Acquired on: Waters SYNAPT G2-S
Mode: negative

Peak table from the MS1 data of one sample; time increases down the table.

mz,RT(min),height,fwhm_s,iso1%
751.324,9.52,1.3e3,11,-
438.264,9.52,1.2e3,11,-
818.504,9.52,8.2e2,6,-
969.538,9.52,7.7e2,14,-
816.508,9.52,7.2e2,19,-
765.341,9.55,3.4e3,16,-
295.227,9.55,1.3e3,8,-
837.271,9.55,1.0e3,15,-
838.434,9.55,9.7e2,12,-
806.581,9.55,9.5e2,34,-
842.442,9.55,9.1e2,29,-
878.503,9.55,8.6e2,15,-
816.551,9.55,7.8e2,8,-
962.474,9.55,5.3e2,13,-
572.298,9.56,2.1e3,4,-
433.235,9.56,1.3e3,16,-
729.382,9.56,1.1e3,17,-
812.425,9.56,1.0e3,36,-
768.363,9.56,9.5e2,20,-
493.262,9.56,7.7e2,5,-
474.285,9.56,5.5e2,7,-
317.212,9.58,2.8e3,5,-
879.446,9.58,2.0e3,20,72
581.308,9.58,1.5e3,20,-
590.344,9.58,1.4e3,4,-
907.315,9.58,8.5e2,12,-
816.484,9.58,6.0e2,8,-
710.357,9.60,2.9e3,23,-
271.227,9.60,2.5e3,8,-
999.536,9.60,1.8e3,5,-
497.289,9.60,1.6e3,8,-
653.299,9.60,1.6e3,8,44
877.432,9.60,1.3e3,21,44
862.537,9.60,9.4e2,18,-
959.458,9.60,9.1e2,7,-
837.437,9.60,6.7e2,11,-
766.344,9.62,1.3e3,19,-
403.195,9.62,1.0e3,7,-
953.484,9.62,8.4e2,30,-
963.479,9.62,5.2e2,10,-
781.409,9.63,3.2e3,21,43
737.350,9.63,2.4e3,50,43
1043.604,9.63,1.3e3,10,-
435.251,9.63,9.7e2,6,-
777.381,9.63,8.9e2,14,-
868.516,9.63,7.8e2,7,-
893.493,9.63,7.6e2,28,-
493.292,9.65,3.6e3,12,34
632.317,9.65,3.5e3,4,-
425.257,9.65,2.8e3,6,-
864.431,9.65,1.3e3,15,-
607.420,9.65,8.5e2,36,-
419.256,9.65,7.6e2,24,-
916.523,9.65,6.3e2,12,-
711.369,9.67,3.0e3,41,-
933.502,9.67,1.1e3,11,-
824.543,9.67,1.1e3,5,-
923.502,9.67,1.1e3,10,-
953.539,9.67,8.6e2,11,-
941.518,9.67,8.1e2,24,-
806.378,9.67,7.4e2,25,-
481.300,9.67,4.8e2,9,-
835.421,9.68,1.2e3,46,-
695.463,9.68,6.3e2,25,-
407.187,9.70,1.7e3,7,-
696.342,9.70,1.2e3,30,-
833.406,9.70,1.0e3,35,-
681.324,9.70,9.2e2,18,-
851.291,9.70,9.1e2,11,-
749.348,9.70,8.7e2,25,-
792.396,9.70,8.5e2,23,-
902.551,9.70,8.1e2,13,-
985.537,9.70,7.0e2,22,-
1124.786,9.70,5.7e2,8,-
874.463,9.73,1.3e3,25,-
939.505,9.73,1.2e3,31,-
461.266,9.73,1.0e3,8,-
960.461,9.73,5.9e2,14,-
722.356,9.73,5.7e2,23,-
405.140,9.75,9.7e2,16,-
900.510,9.75,9.6e2,7,-
977.482,9.75,6.8e2,45,-
667.306,9.76,2.5e3,15,41
489.277,9.76,1.7e3,8,-
823.296,9.76,1.2e3,16,59
892.468,9.76,1.1e3,14,-
552.202,9.76,9.4e2,5,-
925.524,9.76,8.6e2,10,-
809.509,9.76,8.2e2,6,-
838.423,9.76,7.9e2,8,-
351.221,9.78,3.1e3,7,-
742.384,9.78,2.2e3,21,55
737.383,9.78,1.7e3,29,57
1090.804,9.78,8.5e2,14,-
890.465,9.80,1.3e3,12,-
762.534,9.80,1.3e3,35,-
822.525,9.80,1.2e3,29,-
820.519,9.80,1.0e3,12,-
736.369,9.82,1.4e3,56,-
739.236,9.82,1.1e3,10,-
818.503,9.82,7.7e2,12,-
373.202,9.83,2.4e3,25,-
863.440,9.83,2.2e3,5,-
271.227,9.83,1.9e3,7,-
1000.528,9.83,1.0e3,34,-
1007.779,9.83,9.9e2,24,-
929.491,9.83,9.6e2,29,-
1013.503,9.83,8.2e2,46,-
831.655,9.83,7.2e2,18,-
751.539,9.83,6.9e2,9,-
269.212,9.83,5.8e2,4,-
927.514,9.85,2.4e3,25,-
791.395,9.85,1.3e3,59,-
935.473,9.87,1.2e3,19,41
899.491,9.87,1.2e3,56,-
712.372,9.87,1.1e3,41,-
596.392,9.87,1.0e3,24,-
791.357,9.87,9.9e2,10,-
935.538,9.87,9.7e2,21,-
445.133,9.87,9.5e2,22,-
933.488,9.87,8.6e2,9,-
682.355,9.87,7.7e2,18,-
996.497,9.87,7.2e2,31,-
548.407,9.87,5.4e2,10,-
395.246,9.88,2.6e3,6,-
941.486,9.88,9.4e2,41,-
865.422,9.88,8.4e2,16,-
978.483,9.88,7.5e2,7,-
882.525,9.88,7.1e2,10,-
321.210,9.91,2.6e3,10,-
737.386,9.91,2.0e3,12,-
926.495,9.91,1.9e3,24,-
510.282,9.91,1.5e3,10,-
305.247,9.91,1.5e3,9,-
1015.518,9.91,1.0e3,27,-
751.543,9.91,8.1e2,11,-
393.241,9.91,8.0e2,7,-
792.387,9.91,6.5e2,12,-
680.375,9.91,5.9e2,7,-
926.523,9.93,1.9e3,12,-
819.426,9.93,1.6e3,25,58
788.524,9.93,1.0e3,27,-
943.495,9.93,1.0e3,26,-
850.554,9.93,8.7e2,24,-
930.500,9.93,7.4e2,20,-
614.345,9.95,3.0e3,3,-
911.508,9.95,2.7e3,28,-
546.280,9.95,2.5e3,11,-
566.344,9.95,2.4e3,9,27
776.400,9.95,1.2e3,22,-
864.430,9.95,1.1e3,16,-
507.317,9.95,7.8e2,11,-
805.411,9.95,7.7e2,14,-
893.478,9.95,6.5e2,17,-
317.212,9.96,2.0e3,3,-
439.273,9.96,1.7e3,6,-
984.531,9.96,1.6e3,52,-
919.478,9.96,9.7e2,33,-
935.525,9.96,8.4e2,8,-
1005.514,9.96,5.2e2,13,-
997.509,9.98,2.9e3,44,-
752.401,9.98,1.1e3,24,-
789.381,9.98,8.5e2,31,-
815.489,9.98,7.9e2,13,-
959.468,9.98,7.6e2,13,-
999.521,10.00,1.8e3,35,-
888.451,10.00,1.0e3,9,85
781.410,10.00,8.7e2,18,-
788.541,10.00,7.4e2,9,-
836.419,10.00,6.3e2,11,-
584.319,10.02,3.3e3,4,-
806.576,10.02,7.3e2,8,-
745.553,10.02,7.2e2,17,-
892.524,10.02,6.7e2,8,-
891.460,10.03,1.4e3,4,-
821.442,10.03,1.2e3,32,-
820.565,10.03,6.6e2,23,-
594.285,10.05,3.5e3,19,42
850.459,10.05,2.6e3,6,-
909.543,10.05,1.7e3,31,-
409.235,10.05,1.5e3,16,-
508.304,10.05,1.4e3,8,-
912.511,10.05,1.3e3,40,-
995.496,10.05,1.3e3,65,-
898.572,10.05,1.1e3,55,-
367.230,10.05,9.3e2,16,-
868.500,10.05,7.3e2,9,-
985.463,10.05,5.9e2,7,-
961.486,10.07,2.0e3,35,-
775.399,10.07,1.6e3,22,-
680.339,10.07,1.1e3,36,48
751.407,10.07,1.1e3,13,-
562.348,10.07,1.1e3,13,-
522.318,10.07,8.8e2,5,-
778.546,10.07,8.7e2,9,-
690.560,10.07,8.0e2,7,-
429.296,10.10,3.0e3,5,-
387.214,10.10,2.3e3,5,-
763.400,10.10,1.8e3,29,-
945.492,10.10,1.7e3,61,48
